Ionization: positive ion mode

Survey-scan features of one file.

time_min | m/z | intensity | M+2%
17.17 | 744.725 | 1.4e1 | -
17.18 | 618.587 | 6.0e1 | -
17.18 | 419.325 | 4.2e1 | -
17.18 | 1347.894 | 3.9e1 | -
17.18 | 661.653 | 2.7e1 | -
17.18 | 696.662 | 2.5e1 | -
17.18 | 514.532 | 2.1e1 | -
17.18 | 493.454 | 1.9e1 | -
17.18 | 504.459 | 1.8e1 | -
17.18 | 935.514 | 1.6e1 | -
17.19 | 590.560 | 6.3e1 | -
17.19 | 616.586 | 5.2e1 | -
17.19 | 441.305 | 4.0e1 | -
17.19 | 702.411 | 3.8e1 | -
17.19 | 443.345 | 3.5e1 | -
17.19 | 793.572 | 3.0e1 | -
17.19 | 707.499 | 2.7e1 | -
17.19 | 555.569 | 2.6e1 | -
17.19 | 415.304 | 2.5e1 | -
17.19 | 541.558 | 1.7e1 | -
17.19 | 780.564 | 1.5e1 | -
17.20 | 621.617 | 4.4e1 | -
17.20 | 489.350 | 3.9e1 | -
17.20 | 551.532 | 3.9e1 | -
17.20 | 633.615 | 3.7e1 | -
17.20 | 737.553 | 3.5e1 | -
17.20 | 680.714 | 2.9e1 | -
17.20 | 102.092 | 2.6e1 | -
17.20 | 573.503 | 2.6e1 | -
17.20 | 619.452 | 2.2e1 | -
17.20 | 527.545 | 2.2e1 | -
17.20 | 408.368 | 1.5e1 | -
17.20 | 638.546 | 1.5e1 | -
17.21 | 696.500 | 5.1e1 | -
17.21 | 736.547 | 4.6e1 | -
17.21 | 549.507 | 4.4e1 | -
17.21 | 480.454 | 2.5e1 | -
17.21 | 523.507 | 2.2e1 | -
17.21 | 605.429 | 1.9e1 | -
17.21 | 265.976 | 1.7e1 | -
